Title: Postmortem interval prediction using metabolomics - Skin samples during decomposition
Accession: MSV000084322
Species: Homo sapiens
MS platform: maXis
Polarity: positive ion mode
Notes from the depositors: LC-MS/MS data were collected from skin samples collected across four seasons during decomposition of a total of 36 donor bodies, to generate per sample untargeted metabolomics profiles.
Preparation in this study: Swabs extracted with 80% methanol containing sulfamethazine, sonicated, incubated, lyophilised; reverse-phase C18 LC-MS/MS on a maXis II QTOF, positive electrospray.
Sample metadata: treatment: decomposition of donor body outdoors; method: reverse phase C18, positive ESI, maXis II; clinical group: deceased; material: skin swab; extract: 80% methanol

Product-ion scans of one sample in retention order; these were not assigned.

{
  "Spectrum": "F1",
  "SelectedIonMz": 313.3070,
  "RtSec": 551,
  "data": [[257.245,100],[258.245,32],[257.200,21],[275.252,20],[103.072,18],[311.265,17],[149.052,14],[255.238,12],[295.204,12],[170.087,9],[219.208,9],[224.939,4],[311.233,4],[191.169,4]]
}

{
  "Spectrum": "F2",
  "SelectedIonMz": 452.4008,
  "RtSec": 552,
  "data": [[450.394,100],[352.298,91],[81.073,68],[152.104,65],[187.043,62],[432.264,57],[378.266,55],[378.331,53],[265.227,51],[380.329,51],[450.356,49],[189.113,42],[279.224,41],[276.228,40]]
}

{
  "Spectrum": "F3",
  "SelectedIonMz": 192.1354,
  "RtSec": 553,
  "data": [[192.133,100],[122.097,29],[122.077,15],[99.116,14],[105.064,13],[105.044,12],[135.105,11],[81.035,10]]
}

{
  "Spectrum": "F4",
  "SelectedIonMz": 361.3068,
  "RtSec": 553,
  "data": [[163.068,100],[361.303,81],[164.021,22],[263.244,13],[163.041,11],[343.157,7],[164.077,6],[304.319,5],[359.233,5]]
}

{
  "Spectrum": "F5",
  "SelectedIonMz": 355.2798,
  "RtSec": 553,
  "data": [[355.277,100],[137.090,15],[336.265,15],[299.235,13],[353.178,12],[223.059,10],[265.270,10],[353.147,9],[193.157,8],[197.119,8],[353.208,7],[215.908,4],[175.144,3]]
}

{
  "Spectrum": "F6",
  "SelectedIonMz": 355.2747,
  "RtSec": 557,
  "data": [[279.206,100],[353.351,91],[214.135,79],[311.165,78],[295.174,66],[353.268,54],[224.049,51],[339.293,51],[263.194,50],[345.122,47],[229.144,45],[279.238,45],[353.304,30]]
}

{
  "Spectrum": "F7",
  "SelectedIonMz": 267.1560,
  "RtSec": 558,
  "data": [[267.156,100],[91.056,16],[147.114,14],[195.092,13],[99.083,3]]
}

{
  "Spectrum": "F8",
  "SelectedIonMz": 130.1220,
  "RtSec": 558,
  "data": [[130.122,100],[130.090,14],[130.207,4]]
}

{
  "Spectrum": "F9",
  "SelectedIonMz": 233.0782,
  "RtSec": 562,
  "data": [[233.080,100],[188.078,7]]
}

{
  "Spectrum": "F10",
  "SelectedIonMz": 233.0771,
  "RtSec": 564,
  "data": [[233.077,100],[206.097,18]]
}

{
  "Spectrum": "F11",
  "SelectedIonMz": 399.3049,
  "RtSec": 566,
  "data": [[399.301,100],[199.069,17],[397.345,17],[215.164,12],[88.103,11],[243.024,10],[275.182,9],[337.156,9],[397.278,7]]
}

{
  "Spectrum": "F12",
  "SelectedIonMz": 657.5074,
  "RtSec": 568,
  "data": [[657.514,100],[655.496,12],[154.097,10],[339.192,10],[341.135,10],[655.553,9],[244.212,9],[161.097,8],[323.292,8],[529.387,8],[237.190,7],[337.285,7],[309.272,7],[655.579,7]]
}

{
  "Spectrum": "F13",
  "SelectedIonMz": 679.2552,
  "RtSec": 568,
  "data": [[365.131,100],[337.104,59],[366.137,36],[676.536,16],[389.217,12],[675.514,12],[676.459,12],[546.391,12],[235.102,11],[220.144,11],[423.333,11],[663.383,11],[335.177,10],[395.227,10]]
}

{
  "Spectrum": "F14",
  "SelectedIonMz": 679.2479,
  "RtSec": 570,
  "data": [[365.135,100],[337.101,35],[366.140,16],[101.076,8],[677.517,8],[338.108,7],[367.137,6],[125.093,5],[124.085,5],[212.203,5],[294.219,4],[676.545,4],[249.146,4],[364.022,4]]
}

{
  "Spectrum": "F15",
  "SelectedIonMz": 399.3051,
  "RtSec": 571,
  "data": [[399.308,100],[218.210,15],[397.290,10],[199.056,8],[151.102,6]]
}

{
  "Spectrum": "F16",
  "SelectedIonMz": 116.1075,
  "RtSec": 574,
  "data": [[116.107,100],[99.070,13]]
}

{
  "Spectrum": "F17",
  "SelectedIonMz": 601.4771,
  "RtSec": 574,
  "data": [[601.470,100],[319.224,31],[599.464,10],[365.140,8],[366.143,8],[317.213,8],[269.238,7],[545.268,7],[599.428,7],[196.951,7],[319.188,6],[81.028,6],[322.288,6],[282.223,6]]
}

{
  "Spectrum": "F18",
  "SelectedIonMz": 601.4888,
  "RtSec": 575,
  "data": [[601.483,100],[319.221,35],[599.481,12],[261.103,9],[267.196,9],[297.276,8],[303.224,6],[207.179,6],[319.190,6],[317.208,6],[412.350,6],[227.169,6],[455.316,6],[109.095,5]]
}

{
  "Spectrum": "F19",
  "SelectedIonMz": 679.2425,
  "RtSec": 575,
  "data": [[365.131,100],[337.106,35],[366.134,25],[338.099,13],[337.046,8],[189.105,7],[115.079,6],[426.237,6],[351.313,5],[643.512,5],[183.101,5],[677.519,5],[189.055,5],[163.120,5]]
}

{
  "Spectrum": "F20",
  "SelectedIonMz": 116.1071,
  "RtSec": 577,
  "data": [[116.111,100],[116.087,26],[116.148,17],[115.088,7],[115.117,4]]
}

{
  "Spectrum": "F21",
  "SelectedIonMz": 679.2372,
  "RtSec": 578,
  "data": [[365.133,100],[337.105,62],[366.148,20],[365.087,16],[367.134,15],[338.112,8],[95.050,8],[338.082,8],[602.505,8],[339.258,7],[369.277,7],[323.196,7],[662.594,7],[283.218,7]]
}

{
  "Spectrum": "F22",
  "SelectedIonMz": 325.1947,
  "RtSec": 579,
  "data": [[325.192,100],[203.149,11],[269.138,9],[323.279,6],[118.959,4],[148.093,3]]
}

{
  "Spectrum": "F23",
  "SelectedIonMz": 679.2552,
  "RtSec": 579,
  "data": [[365.131,100],[337.104,29],[366.131,20],[338.097,17],[269.258,8],[277.207,8],[207.097,8],[658.973,7],[283.249,7],[403.202,7],[676.570,7],[251.163,6],[265.183,6],[338.269,6]]
}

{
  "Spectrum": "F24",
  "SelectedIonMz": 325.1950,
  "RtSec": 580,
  "data": [[325.197,100],[323.182,16],[323.142,12],[187.146,6],[283.258,6],[277.171,5],[323.059,5],[265.247,5],[279.889,4],[228.086,2]]
}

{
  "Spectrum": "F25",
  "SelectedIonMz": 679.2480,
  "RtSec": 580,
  "data": [[365.130,100],[337.104,70],[366.137,19],[337.028,12],[394.272,8],[107.081,8],[209.111,7],[338.093,7],[313.171,7],[95.084,7],[274.181,6],[676.396,6],[267.156,6],[368.400,6]]
}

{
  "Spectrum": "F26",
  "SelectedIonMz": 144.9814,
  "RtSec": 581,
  "data": [[121.966,100],[144.984,22]]
}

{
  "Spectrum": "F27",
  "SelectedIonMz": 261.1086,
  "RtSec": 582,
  "data": [[261.109,100],[259.109,4]]
}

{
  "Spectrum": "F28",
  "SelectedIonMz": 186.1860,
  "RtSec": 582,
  "data": [[186.185,100],[141.000,21],[121.090,12],[179.942,9],[142.131,5]]
}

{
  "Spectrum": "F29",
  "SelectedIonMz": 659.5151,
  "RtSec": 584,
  "data": [[657.497,100],[377.257,97],[569.432,90],[378.285,68],[657.448,56],[656.448,50],[337.250,40],[415.261,40],[656.494,38],[347.225,36],[170.109,35],[641.436,35],[639.506,34],[252.099,33]]
}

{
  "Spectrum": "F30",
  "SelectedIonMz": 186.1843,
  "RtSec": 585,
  "data": [[186.184,100],[116.110,10]]
}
